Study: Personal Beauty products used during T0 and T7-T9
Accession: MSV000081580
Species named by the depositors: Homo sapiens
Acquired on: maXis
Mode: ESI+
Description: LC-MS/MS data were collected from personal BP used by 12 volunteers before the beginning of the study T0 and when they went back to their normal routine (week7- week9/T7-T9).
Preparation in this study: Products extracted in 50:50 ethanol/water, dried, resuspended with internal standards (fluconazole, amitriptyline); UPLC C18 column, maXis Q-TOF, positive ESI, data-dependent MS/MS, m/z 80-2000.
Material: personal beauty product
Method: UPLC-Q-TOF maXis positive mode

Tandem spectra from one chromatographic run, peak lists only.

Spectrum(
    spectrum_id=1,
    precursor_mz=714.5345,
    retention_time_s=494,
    mz_values=[133.0824, 167.0695, 184.8914, 284.2647, 286.8413, 311.2936, 325.8117, 351.9586, 369.4305, 371.7574, 537.4381, 578.8026, 712.4250, 714.5297],
    intensity_values=[426, 459, 385, 508, 385, 418, 394, 394, 459, 443, 385, 558, 418, 1000]
)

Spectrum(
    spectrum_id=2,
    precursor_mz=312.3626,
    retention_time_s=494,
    mz_values=[158.9606, 248.9890, 267.0052, 284.8415, 312.3618],
    intensity_values=[205, 79, 166, 36, 1000]
)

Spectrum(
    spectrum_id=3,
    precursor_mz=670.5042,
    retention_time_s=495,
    mz_values=[184.8887, 196.8650, 205.0997, 216.9182, 260.8400, 273.0749, 327.2090, 338.1848, 460.8359, 479.6609, 558.8564, 606.7524, 653.4881, 670.5098],
    intensity_values=[281, 253, 208, 181, 208, 290, 190, 294, 290, 195, 199, 281, 199, 1000]
)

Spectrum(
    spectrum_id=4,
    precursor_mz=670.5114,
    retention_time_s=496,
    mz_values=[117.0909, 184.8873, 205.1084, 262.8798, 311.0729, 326.8426, 343.3152, 503.7728, 523.4968, 524.6527, 596.8092, 625.4737, 649.6218, 670.5116],
    intensity_values=[195, 209, 295, 223, 195, 223, 223, 232, 295, 227, 286, 214, 227, 1000]
)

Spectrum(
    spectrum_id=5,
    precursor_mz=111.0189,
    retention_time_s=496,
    mz_values=[97.0111, 107.0073],
    intensity_values=[1000, 923]
)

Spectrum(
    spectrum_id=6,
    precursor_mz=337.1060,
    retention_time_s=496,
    mz_values=[101.0826, 142.1224, 169.0799, 222.9117, 237.8949, 258.8694, 293.8363, 308.9036, 320.3306, 337.1069],
    intensity_values=[423, 519, 596, 192, 385, 683, 606, 529, 356, 1000]
)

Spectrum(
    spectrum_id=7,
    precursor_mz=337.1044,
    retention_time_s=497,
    mz_values=[100.0778, 168.0373, 220.1039, 238.1097, 251.1207, 253.2422, 265.1345, 270.8590, 319.2820, 337.1008],
    intensity_values=[265, 189, 169, 153, 133, 181, 145, 205, 169, 1000]
)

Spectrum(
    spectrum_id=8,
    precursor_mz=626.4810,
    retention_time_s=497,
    mz_values=[89.0600, 133.0900, 177.1091, 184.8916, 200.9445, 221.1344, 300.1815, 301.2122, 354.4060, 420.8758, 524.6620, 556.8193, 581.4800, 626.4846],
    intensity_values=[256, 193, 170, 174, 207, 296, 185, 252, 241, 226, 215, 189, 178, 1000]
)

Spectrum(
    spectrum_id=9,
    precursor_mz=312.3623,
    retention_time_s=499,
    mz_values=[162.9025, 171.0659, 252.2087, 272.8683, 312.3616],
    intensity_values=[371, 147, 308, 357, 1000]
)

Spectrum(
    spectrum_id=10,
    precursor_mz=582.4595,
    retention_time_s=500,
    mz_values=[87.0425, 127.1507, 137.0959, 177.1118, 241.8669, 242.8449, 249.1243, 284.8083, 413.2192, 469.3510, 470.8337, 537.4528, 563.2883, 582.4571],
    intensity_values=[349, 382, 375, 428, 296, 276, 296, 454, 296, 309, 303, 303, 309, 1000]
)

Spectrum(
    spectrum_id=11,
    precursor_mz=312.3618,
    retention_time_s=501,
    mz_values=[80.9490, 111.1221, 137.9632, 162.9051, 172.9981, 184.8916, 192.8857, 194.9536, 197.2280, 242.8542, 252.8248, 254.1288, 310.3092, 312.3621],
    intensity_values=[154, 198, 154, 225, 98, 151, 175, 186, 142, 133, 112, 186, 139, 1000]
)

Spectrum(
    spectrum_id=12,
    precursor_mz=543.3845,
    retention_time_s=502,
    mz_values=[180.0926, 192.9796, 200.9559, 221.7883, 267.1583, 320.0071, 358.8059, 464.7025, 496.5972, 498.4862, 499.8631, 502.1592, 524.8124, 543.3843],
    intensity_values=[163, 109, 151, 137, 128, 111, 97, 111, 104, 168, 135, 128, 97, 1000]
)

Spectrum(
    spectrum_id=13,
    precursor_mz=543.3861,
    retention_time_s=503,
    mz_values=[140.0751, 201.0770, 284.2215, 318.8098, 323.9667, 339.1071, 342.7778, 404.8443, 413.6840, 417.4407, 440.9260, 540.4109, 541.2384, 543.3884],
    intensity_values=[171, 110, 146, 121, 101, 87, 138, 98, 104, 143, 93, 152, 152, 1000]
)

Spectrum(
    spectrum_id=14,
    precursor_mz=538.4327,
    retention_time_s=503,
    mz_values=[89.0585, 91.0911, 161.1211, 173.9852, 284.8217, 364.8524, 371.1984, 404.8243, 447.7186, 493.4125, 512.3270, 521.4431, 524.4116, 538.4303],
    intensity_values=[584, 472, 456, 472, 384, 576, 376, 400, 432, 480, 552, 424, 384, 1000]
)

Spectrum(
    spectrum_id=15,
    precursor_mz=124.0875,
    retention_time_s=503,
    mz_values=[123.0859, 123.4920, 123.9675, 124.0863],
    intensity_values=[351, 351, 331, 1000]
)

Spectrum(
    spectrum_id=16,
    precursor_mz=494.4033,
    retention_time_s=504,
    mz_values=[120.9885, 151.1072, 171.0138, 239.1508, 242.8447, 249.9846, 310.8392, 357.9100, 364.8219, 431.8230, 449.3850, 450.4483, 451.3813, 494.4030],
    intensity_values=[296, 284, 320, 367, 284, 308, 379, 308, 325, 355, 964, 331, 290, 1000]
)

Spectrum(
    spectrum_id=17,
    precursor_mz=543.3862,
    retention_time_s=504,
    mz_values=[190.9083, 231.0580, 234.8842, 264.0479, 313.9864, 348.9258, 372.8240, 377.2938, 401.1805, 407.0231, 498.8677, 540.4476, 541.4313, 543.3914],
    intensity_values=[183, 201, 228, 196, 201, 219, 196, 192, 269, 173, 256, 119, 205, 1000]
)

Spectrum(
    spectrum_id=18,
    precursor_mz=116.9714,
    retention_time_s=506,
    mz_values=[116.0928],
    intensity_values=[1000]
)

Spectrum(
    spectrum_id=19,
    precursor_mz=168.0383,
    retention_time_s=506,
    mz_values=[151.0133, 168.0354],
    intensity_values=[593, 1000]
)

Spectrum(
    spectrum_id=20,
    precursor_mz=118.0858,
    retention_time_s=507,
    mz_values=[108.0051, 118.0858],
    intensity_values=[367, 1000]
)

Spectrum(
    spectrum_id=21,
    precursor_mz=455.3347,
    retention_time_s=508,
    mz_values=[184.8944, 216.9332, 217.8770, 233.0053, 252.8818, 286.8452, 303.8160, 332.0714, 357.8088, 368.8468, 397.2882, 415.7813, 453.3690, 455.3330],
    intensity_values=[251, 246, 375, 280, 128, 100, 208, 213, 228, 137, 242, 265, 303, 1000]
)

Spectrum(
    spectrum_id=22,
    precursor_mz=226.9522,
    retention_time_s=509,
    mz_values=[90.9771, 93.9440, 114.9519, 115.9665, 132.9817, 150.9559, 151.0487, 158.9608, 161.1489, 161.9676, 168.0760, 180.9875, 184.9863, 186.9790],
    intensity_values=[1000, 169, 354, 392, 100, 508, 346, 662, 138, 400, 285, 308, 369, 408]
)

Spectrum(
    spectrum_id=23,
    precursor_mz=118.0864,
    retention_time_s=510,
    mz_values=[89.1924, 118.0877],
    intensity_values=[323, 1000]
)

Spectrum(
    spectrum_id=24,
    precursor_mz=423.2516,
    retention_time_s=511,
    mz_values=[133.0872, 155.0403, 171.0011, 174.9912, 176.9876, 185.0078, 191.0166, 221.0283, 295.1161, 309.2108, 361.2065, 379.2210, 395.2267, 414.0930],
    intensity_values=[827, 852, 679, 802, 642, 729, 815, 716, 679, 802, 704, 753, 1000, 778]
)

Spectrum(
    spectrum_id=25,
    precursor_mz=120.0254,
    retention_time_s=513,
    mz_values=[99.5080, 108.5193],
    intensity_values=[316, 1000]
)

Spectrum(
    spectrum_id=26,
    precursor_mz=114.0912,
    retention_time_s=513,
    mz_values=[93.0042, 114.0891],
    intensity_values=[611, 1000]
)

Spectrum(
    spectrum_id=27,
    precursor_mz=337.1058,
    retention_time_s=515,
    mz_values=[97.0641, 242.8514, 251.9093, 256.7313, 298.3077, 319.2718, 337.1069],
    intensity_values=[428, 193, 253, 157, 253, 72, 1000]
)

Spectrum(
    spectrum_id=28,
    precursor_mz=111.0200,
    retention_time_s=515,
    mz_values=[74.9370, 97.0071, 98.0044, 106.0204, 109.0188, 111.0236],
    intensity_values=[579, 869, 526, 908, 1000, 908]
)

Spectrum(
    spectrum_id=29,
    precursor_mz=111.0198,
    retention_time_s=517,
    mz_values=[88.0059, 89.0008, 97.0091, 99.9644, 100.0128, 100.9447, 106.0143, 107.0125, 108.8848, 109.0217, 111.0204],
    intensity_values=[297, 310, 1000, 246, 293, 95, 362, 293, 60, 293, 254]
)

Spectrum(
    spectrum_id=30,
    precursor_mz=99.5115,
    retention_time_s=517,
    mz_values=[80.0019],
    intensity_values=[1000]
)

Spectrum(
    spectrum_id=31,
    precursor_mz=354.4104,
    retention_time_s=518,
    mz_values=[90.9754, 95.0176, 99.0622, 129.0769, 131.0903, 135.0784, 150.0900, 151.0805, 226.9480, 244.0175, 260.8565, 291.8228, 331.3047, 354.4106],
    intensity_values=[166, 143, 114, 116, 120, 101, 174, 137, 124, 128, 87, 143, 209, 1000]
)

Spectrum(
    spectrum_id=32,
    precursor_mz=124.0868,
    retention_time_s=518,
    mz_values=[123.0916, 123.9609, 124.0362, 124.0627, 124.0863],
    intensity_values=[89, 70, 58, 102, 1000]
)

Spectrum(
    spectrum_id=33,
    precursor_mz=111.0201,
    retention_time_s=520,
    mz_values=[98.0068, 98.9493, 106.0142, 106.9805, 109.0176],
    intensity_values=[1000, 514, 716, 459, 946]
)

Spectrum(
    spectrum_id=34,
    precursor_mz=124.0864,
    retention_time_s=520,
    mz_values=[123.0927, 123.9652, 124.0427, 124.0878],
    intensity_values=[138, 89, 147, 1000]
)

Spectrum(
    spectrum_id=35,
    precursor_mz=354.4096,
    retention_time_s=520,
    mz_values=[80.9479, 216.9271, 226.9515, 249.9217, 282.9625, 285.8794, 287.8221, 312.8988, 321.3169, 334.9209, 340.3197, 354.4109],
    intensity_values=[72, 75, 61, 43, 86, 112, 51, 55, 61, 25, 127, 1000]
)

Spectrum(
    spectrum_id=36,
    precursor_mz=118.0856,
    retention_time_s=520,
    mz_values=[100.0778, 118.0869],
    intensity_values=[397, 1000]
)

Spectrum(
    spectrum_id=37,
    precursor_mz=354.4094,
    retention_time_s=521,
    mz_values=[121.0737, 151.0606, 184.8832, 200.8541, 209.0043, 226.9543, 269.8682, 282.9322, 290.8449, 338.3602, 354.4073],
    intensity_values=[145, 141, 48, 76, 25, 67, 83, 55, 51, 41, 1000]
)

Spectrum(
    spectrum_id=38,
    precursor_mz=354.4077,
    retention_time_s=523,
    mz_values=[111.0780, 112.0376, 123.0704, 166.0050, 184.8978, 216.9136, 229.0439, 239.2368, 258.8279, 299.1318, 331.3109, 338.3436, 352.8210, 354.4085],
    intensity_values=[85, 78, 75, 84, 100, 117, 87, 109, 93, 100, 94, 203, 114, 1000]
)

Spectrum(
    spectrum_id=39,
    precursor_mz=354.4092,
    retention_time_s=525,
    mz_values=[95.0843, 151.9444, 178.1001, 184.8594, 189.0590, 252.8661, 252.8882, 258.8730, 275.0996, 310.8525, 313.3460, 330.8844, 331.3076, 354.4097],
    intensity_values=[152, 122, 126, 150, 115, 110, 75, 173, 129, 93, 178, 133, 126, 1000]
)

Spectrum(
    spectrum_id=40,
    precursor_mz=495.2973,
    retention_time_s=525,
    mz_values=[115.1118, 140.0682, 157.0893, 184.8945, 242.8420, 302.8190, 306.2744, 310.8385, 320.8472, 375.7784, 393.1939, 426.6998, 479.4226, 495.2961],
    intensity_values=[644, 539, 558, 452, 461, 519, 461, 490, 442, 461, 414, 433, 481, 1000]
)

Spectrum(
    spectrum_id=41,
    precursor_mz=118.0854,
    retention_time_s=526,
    mz_values=[118.0870],
    intensity_values=[1000]
)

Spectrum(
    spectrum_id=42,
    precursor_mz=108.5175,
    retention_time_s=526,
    mz_values=[98.0143, 99.5119, 100.5079, 108.5181],
    intensity_values=[530, 496, 655, 1000]
)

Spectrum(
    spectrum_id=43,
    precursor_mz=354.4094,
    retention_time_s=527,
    mz_values=[95.0863, 103.0106, 123.0727, 158.9647, 178.0974, 188.9059, 242.8513, 253.2107, 274.0652, 309.9033, 311.2206, 322.9480, 335.0633, 354.4113],
    intensity_values=[82, 73, 136, 76, 105, 82, 76, 94, 160, 80, 122, 109, 89, 1000]
)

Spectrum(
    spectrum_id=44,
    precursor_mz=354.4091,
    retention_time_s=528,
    mz_values=[115.9629, 154.0912, 205.0175, 259.8494, 312.8359, 313.7896, 330.8193, 331.2967, 333.8272, 335.2817, 352.1048, 352.3675, 354.4104],
    intensity_values=[130, 102, 63, 88, 67, 123, 84, 63, 121, 123, 74, 133, 1000]
)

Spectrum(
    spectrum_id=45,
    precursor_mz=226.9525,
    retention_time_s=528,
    mz_values=[82.9448, 90.9767, 116.9685, 134.9560, 140.0964, 140.9896, 143.9599, 158.9634, 179.9849, 184.9810, 186.9845],
    intensity_values=[432, 1000, 216, 406, 396, 585, 504, 459, 504, 99, 432]
)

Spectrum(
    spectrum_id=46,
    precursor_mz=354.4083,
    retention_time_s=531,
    mz_values=[88.0693, 133.9806, 173.1470, 184.8860, 210.9489, 240.8444, 285.8390, 304.0721, 314.1378, 315.2274, 321.0425, 337.2241, 351.0642, 354.4092],
    intensity_values=[97, 141, 132, 286, 101, 167, 104, 113, 154, 132, 97, 104, 104, 1000]
)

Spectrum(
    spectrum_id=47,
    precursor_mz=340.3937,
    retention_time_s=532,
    mz_values=[100.0719, 121.1023, 141.0863, 182.8779, 187.0034, 214.9029, 216.9156, 233.2147, 250.8971, 291.0895, 316.1426, 318.1499, 321.8341, 340.3934],
    intensity_values=[48, 46, 56, 46, 47, 52, 50, 56, 45, 40, 48, 51, 42, 1000]
)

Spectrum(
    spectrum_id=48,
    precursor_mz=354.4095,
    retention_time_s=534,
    mz_values=[151.0609, 178.0999, 185.8904, 186.9354, 213.1404, 240.8508, 290.8589, 293.7854, 337.2354, 340.1989, 351.8397, 354.4091],
    intensity_values=[126, 136, 88, 146, 141, 93, 138, 85, 116, 138, 43, 1000]
)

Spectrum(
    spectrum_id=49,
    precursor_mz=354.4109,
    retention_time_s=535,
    mz_values=[115.9622, 122.8544, 125.1411, 148.0390, 180.8698, 184.8916, 205.0202, 224.0113, 239.1446, 284.8155, 336.8995, 337.3193, 339.2389, 354.4093],
    intensity_values=[203, 129, 217, 185, 175, 360, 143, 157, 203, 147, 164, 171, 129, 1000]
)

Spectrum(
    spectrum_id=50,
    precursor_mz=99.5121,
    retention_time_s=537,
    mz_values=[97.0093, 99.5119],
    intensity_values=[836, 1000]
)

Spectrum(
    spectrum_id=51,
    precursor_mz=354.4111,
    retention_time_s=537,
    mz_values=[113.1347, 150.0950, 217.9359, 236.8875, 253.2899, 258.8570, 272.1499, 297.2681, 318.7249, 332.9633, 333.0468, 354.4077],
    intensity_values=[68, 153, 79, 44, 109, 94, 70, 107, 17, 13, 37, 1000]
)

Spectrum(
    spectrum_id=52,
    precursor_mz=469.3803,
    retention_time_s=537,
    mz_values=[104.9710, 107.8915, 133.0895, 184.8871, 226.2158, 239.8956, 284.8299, 285.8227, 287.1706, 298.8641, 400.9423, 422.7299, 432.3815, 467.3672],
    intensity_values=[405, 458, 405, 962, 397, 481, 1000, 382, 489, 420, 443, 397, 504, 534]
)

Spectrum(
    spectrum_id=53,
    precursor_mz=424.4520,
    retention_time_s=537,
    mz_values=[80.9490, 82.9412, 90.9792, 184.8918, 187.0878, 190.8921, 201.0237, 257.9909, 302.8190, 361.8213, 365.1985, 368.4285, 384.7176, 424.4529],
    intensity_values=[267, 244, 252, 282, 158, 169, 173, 222, 169, 173, 177, 195, 177, 1000]
)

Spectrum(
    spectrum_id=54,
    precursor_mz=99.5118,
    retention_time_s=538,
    mz_values=[92.9467, 97.0082],
    intensity_values=[472, 1000]
)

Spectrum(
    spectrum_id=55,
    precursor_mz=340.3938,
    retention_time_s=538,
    mz_values=[97.0680, 109.1050, 131.0722, 162.9103, 186.1076, 226.9580, 262.8802, 272.8194, 291.8535, 297.8855, 336.9693, 338.3373, 338.3648, 340.3939],
    intensity_values=[59, 46, 67, 53, 59, 40, 58, 60, 42, 37, 59, 66, 60, 1000]
)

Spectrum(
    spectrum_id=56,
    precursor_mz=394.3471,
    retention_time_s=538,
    mz_values=[90.9755, 152.9852, 158.9660, 170.0925, 181.0439, 202.0595, 226.9520, 253.9295, 319.3109, 322.2471, 324.2517, 326.8791, 346.7944, 394.3448],
    intensity_values=[137, 134, 137, 124, 124, 161, 129, 129, 132, 347, 142, 142, 132, 1000]
)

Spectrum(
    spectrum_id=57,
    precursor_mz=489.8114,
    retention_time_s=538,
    mz_values=[80.9437, 217.0856, 276.8203, 284.8099, 317.1016, 323.1339, 353.1950, 382.8016, 406.7471, 426.8026, 453.7885, 487.3583, 487.8429, 489.8124],
    intensity_values=[255, 261, 245, 303, 335, 234, 271, 271, 234, 585, 261, 319, 245, 1000]
)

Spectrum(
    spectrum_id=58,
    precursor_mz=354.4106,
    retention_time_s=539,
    mz_values=[151.0609, 158.9659, 190.9084, 208.9070, 213.1376, 229.8269, 256.8553, 284.2979, 284.8122, 286.8148, 289.8225, 308.8961, 311.8801, 354.4084],
    intensity_values=[220, 165, 145, 125, 125, 46, 93, 156, 151, 165, 67, 125, 148, 1000]
)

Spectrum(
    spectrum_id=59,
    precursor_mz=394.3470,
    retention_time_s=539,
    mz_values=[90.9723, 96.9211, 183.8713, 184.8915, 210.1155, 226.9479, 253.0936, 322.2522, 323.2444, 328.8983, 333.1663, 374.2075, 392.3112, 394.3460],
    intensity_values=[93, 126, 124, 91, 110, 134, 110, 348, 107, 107, 153, 141, 141, 1000]
)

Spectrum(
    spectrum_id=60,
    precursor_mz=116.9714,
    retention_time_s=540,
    mz_values=[116.9727],
    intensity_values=[1000]
)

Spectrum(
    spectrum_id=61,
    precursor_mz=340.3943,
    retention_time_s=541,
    mz_values=[90.9773, 162.9152, 179.8900, 210.9058, 238.9049, 261.7562, 282.1307, 283.7693, 291.1269, 301.1881, 321.3136, 323.2873, 332.7999, 340.3932],
    intensity_values=[70, 52, 106, 65, 106, 31, 50, 57, 79, 63, 62, 57, 58, 1000]
)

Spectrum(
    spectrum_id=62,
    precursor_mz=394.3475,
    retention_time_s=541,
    mz_values=[90.9773, 147.0104, 172.1180, 179.0963, 183.0608, 189.0109, 191.0210, 199.0329, 226.9577, 322.2477, 323.2622, 324.7903, 392.3308, 394.3439],
    intensity_values=[430, 160, 208, 201, 171, 270, 188, 218, 167, 491, 184, 174, 195, 1000]
)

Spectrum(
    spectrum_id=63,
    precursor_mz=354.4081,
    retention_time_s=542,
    mz_values=[84.1148, 98.0674, 119.0741, 181.0677, 184.8862, 189.0095, 242.8479, 270.9146, 288.8518, 290.8216, 299.1249, 313.1803, 349.8437, 354.4094],
    intensity_values=[21, 137, 260, 188, 236, 154, 158, 233, 130, 144, 161, 140, 264, 1000]
)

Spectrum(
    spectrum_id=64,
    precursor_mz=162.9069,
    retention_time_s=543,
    mz_values=[117.9587, 136.9679, 143.9317, 146.1631, 162.9045],
    intensity_values=[494, 297, 247, 352, 1000]
)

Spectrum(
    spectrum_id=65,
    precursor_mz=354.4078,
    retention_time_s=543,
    mz_values=[80.9454, 96.0949, 96.1086, 151.9099, 158.9633, 182.8967, 184.8889, 186.8919, 265.2640, 333.8305, 335.8058, 337.3558, 338.3351, 354.4088],
    intensity_values=[99, 228, 101, 144, 206, 107, 172, 214, 127, 152, 186, 141, 130, 1000]
)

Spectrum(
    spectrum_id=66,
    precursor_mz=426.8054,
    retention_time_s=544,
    mz_values=[87.0425, 90.9735, 162.9126, 191.9012, 203.0268, 208.9126, 288.8451, 338.7997, 339.1217, 368.4153, 369.4228, 378.8247, 424.4561, 425.2872],
    intensity_values=[1000, 612, 866, 642, 1000, 642, 597, 851, 746, 627, 880, 761, 672, 597]
)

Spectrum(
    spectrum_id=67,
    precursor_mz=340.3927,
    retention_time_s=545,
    mz_values=[162.9052, 274.1508, 298.8675, 304.3049, 321.3210, 334.9178, 338.3363, 338.8183, 340.3929],
    intensity_values=[36, 25, 39, 57, 31, 35, 32, 28, 1000]
)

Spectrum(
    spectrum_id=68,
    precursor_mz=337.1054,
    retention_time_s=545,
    mz_values=[149.1296, 167.9189, 168.0374, 177.1357, 190.9003, 232.9174, 242.8513, 270.9803, 313.0681, 314.9210, 337.1033],
    intensity_values=[246, 160, 251, 332, 257, 269, 349, 349, 229, 206, 1000]
)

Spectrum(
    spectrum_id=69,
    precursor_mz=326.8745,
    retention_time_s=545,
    mz_values=[90.9767, 158.9609, 210.8944, 214.1518, 215.9068, 235.8972, 238.8741, 243.8840, 245.8831, 253.9135, 256.8904, 279.9108, 281.8939, 286.2766],
    intensity_values=[338, 427, 382, 412, 463, 434, 434, 500, 456, 397, 485, 1000, 500, 456]
)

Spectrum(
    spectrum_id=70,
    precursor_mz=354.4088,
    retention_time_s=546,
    mz_values=[80.9472, 95.0165, 151.0659, 184.1411, 213.1384, 215.1276, 228.8817, 230.2221, 232.2081, 233.0632, 258.8666, 295.0854, 352.2130, 354.4078],
    intensity_values=[166, 149, 125, 122, 158, 114, 177, 52, 111, 114, 111, 68, 117, 1000]
)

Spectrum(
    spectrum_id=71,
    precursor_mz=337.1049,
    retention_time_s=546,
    mz_values=[93.0713, 167.9035, 168.0375, 173.0767, 201.8278, 217.9887, 233.1906, 258.9050, 319.3001, 337.1092],
    intensity_values=[330, 35, 306, 231, 277, 197, 197, 370, 364, 1000]
)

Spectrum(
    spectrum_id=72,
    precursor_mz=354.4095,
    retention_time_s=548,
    mz_values=[90.9735, 140.9258, 151.9393, 158.9783, 184.8781, 216.9155, 237.7847, 251.0420, 286.8114, 302.8187, 307.2560, 331.9155, 338.3315, 354.4082],
    intensity_values=[166, 175, 178, 130, 145, 99, 87, 184, 114, 142, 93, 160, 135, 1000]
)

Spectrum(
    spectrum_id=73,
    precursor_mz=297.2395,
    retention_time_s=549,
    mz_values=[80.9435, 90.9791, 184.8885, 233.8950, 250.8843, 256.9123, 279.2162, 297.2424],
    intensity_values=[558, 469, 442, 133, 310, 336, 265, 1000]
)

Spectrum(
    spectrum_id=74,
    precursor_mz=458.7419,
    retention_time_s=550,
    mz_values=[184.8896, 233.1507, 242.8467, 244.8345, 252.8814, 280.8463, 290.8451, 320.8538, 346.8048, 387.1216, 410.7533, 411.2168, 412.3423, 434.1061],
    intensity_values=[318, 450, 1000, 426, 426, 380, 326, 465, 364, 457, 488, 388, 380, 302]
)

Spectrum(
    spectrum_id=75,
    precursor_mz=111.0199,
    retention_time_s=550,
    mz_values=[88.0022, 89.0065, 91.9622, 97.0087, 97.0287, 98.0084, 98.9652, 100.0113, 101.0086, 105.9775, 106.0171, 107.0094, 109.0182, 109.1173],
    intensity_values=[414, 646, 302, 664, 535, 578, 448, 604, 621, 578, 500, 483, 1000, 138]
)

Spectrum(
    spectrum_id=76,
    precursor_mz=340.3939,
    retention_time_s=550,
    mz_values=[80.9461, 158.9959, 182.8886, 184.8916, 190.8974, 244.8472, 300.8087, 302.8326, 318.1322, 340.3939],
    intensity_values=[81, 82, 47, 63, 75, 37, 41, 55, 34, 1000]
)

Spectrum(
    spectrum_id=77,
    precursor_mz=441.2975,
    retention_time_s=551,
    mz_values=[107.9657, 165.9769, 173.1471, 190.8946, 226.9547, 252.8817, 278.1810, 302.8188, 339.1767, 342.8036, 401.3042, 434.5002, 439.3928, 441.3032],
    intensity_values=[275, 275, 247, 242, 247, 253, 308, 264, 220, 379, 220, 357, 385, 1000]
)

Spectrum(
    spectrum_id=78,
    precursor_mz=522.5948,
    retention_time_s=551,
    mz_values=[123.0396, 139.9434, 182.8940, 186.9327, 190.9008, 352.8211, 371.8806, 382.3311, 391.3391, 409.8558, 453.7541, 456.7402, 460.7554, 522.5966],
    intensity_values=[302, 302, 242, 210, 198, 266, 198, 317, 222, 190, 198, 206, 214, 1000]
)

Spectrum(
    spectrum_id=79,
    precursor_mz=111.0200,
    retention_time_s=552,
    mz_values=[88.0060, 97.0112, 98.0065, 98.9594, 100.0093, 106.0137, 109.0176, 111.0219],
    intensity_values=[378, 218, 412, 529, 504, 1000, 605, 622]
)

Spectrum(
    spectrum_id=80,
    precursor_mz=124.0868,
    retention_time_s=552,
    mz_values=[123.0941, 123.9609, 123.9830, 124.0386, 124.0869, 124.1148, 124.1668],
    intensity_values=[129, 45, 91, 51, 1000, 62, 24]
)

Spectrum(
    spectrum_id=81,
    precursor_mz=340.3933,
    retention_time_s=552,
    mz_values=[170.1520, 170.9335, 208.9156, 209.1542, 268.7432, 322.3159, 327.6917, 333.3043, 337.8273, 340.3936],
    intensity_values=[58, 74, 86, 27, 69, 52, 75, 27, 49, 1000]
)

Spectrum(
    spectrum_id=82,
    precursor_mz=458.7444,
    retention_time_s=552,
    mz_values=[152.0423, 155.0625, 184.8874, 190.9085, 206.8976, 252.8692, 308.8857, 342.7891, 343.7730, 362.7747, 390.7693, 415.2789, 432.7328, 443.1750],
    intensity_values=[336, 428, 1000, 344, 496, 462, 311, 260, 319, 370, 302, 546, 302, 252]
)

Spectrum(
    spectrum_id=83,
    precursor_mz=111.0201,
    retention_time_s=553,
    mz_values=[88.0041, 97.0112, 98.0095, 100.0162, 101.0088, 102.0806, 106.0164, 109.0190],
    intensity_values=[305, 310, 695, 985, 395, 165, 610, 1000]
)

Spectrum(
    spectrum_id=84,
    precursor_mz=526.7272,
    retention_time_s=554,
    mz_values=[136.0830, 158.9659, 166.0846, 171.0504, 184.8859, 188.9086, 190.9041, 192.9465, 282.8191, 284.8118, 353.7965, 446.7310, 487.3597, 523.5871],
    intensity_values=[335, 324, 395, 303, 1000, 368, 567, 303, 303, 330, 281, 303, 308, 351]
)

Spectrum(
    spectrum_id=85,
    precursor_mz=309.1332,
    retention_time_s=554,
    mz_values=[82.9466, 118.9679, 190.9002, 247.0953, 261.8882, 277.1410, 309.1287],
    intensity_values=[611, 833, 597, 611, 611, 389, 1000]
)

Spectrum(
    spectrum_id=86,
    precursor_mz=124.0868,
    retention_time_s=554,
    mz_values=[105.9550, 124.0865],
    intensity_values=[47, 1000]
)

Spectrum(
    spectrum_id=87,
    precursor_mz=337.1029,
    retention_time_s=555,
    mz_values=[107.9678, 133.0848, 177.1673, 208.9097, 227.1104, 269.8620, 273.9399, 291.2082, 308.9064, 316.1354, 319.2181, 320.2845, 335.2304, 337.1051],
    intensity_values=[185, 279, 365, 158, 234, 194, 180, 207, 140, 171, 198, 180, 140, 1000]
)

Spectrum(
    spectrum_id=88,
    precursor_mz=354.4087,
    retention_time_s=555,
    mz_values=[152.8080, 188.9167, 190.9083, 225.1494, 226.9457, 288.8552, 310.8347, 354.4102],
    intensity_values=[156, 141, 212, 134, 99, 120, 131, 1000]
)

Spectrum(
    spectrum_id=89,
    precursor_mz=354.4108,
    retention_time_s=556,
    mz_values=[80.9525, 158.9682, 168.9223, 175.1303, 281.1330, 285.8256, 288.8618, 291.0521, 296.8770, 311.2167, 340.3564, 354.4083],
    intensity_values=[93, 73, 81, 91, 95, 63, 81, 57, 79, 132, 87, 1000]
)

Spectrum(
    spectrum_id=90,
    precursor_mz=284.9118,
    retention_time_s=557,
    mz_values=[80.9508, 90.9757, 141.0415, 202.8599, 215.8905, 216.9214, 226.7512, 233.9014, 242.0681, 256.9127, 261.9012, 263.8899, 279.9093, 283.1937],
    intensity_values=[736, 806, 847, 653, 875, 611, 1000, 834, 681, 750, 889, 667, 639, 792]
)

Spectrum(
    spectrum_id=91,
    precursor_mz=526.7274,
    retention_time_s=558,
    mz_values=[183.9414, 184.8857, 188.9082, 190.9023, 192.9079, 208.9086, 209.9571, 216.9244, 323.0730, 411.7739, 482.7406, 523.5998, 524.4088, 524.6124],
    intensity_values=[613, 419, 395, 1000, 581, 436, 484, 387, 403, 395, 395, 645, 791, 427]
)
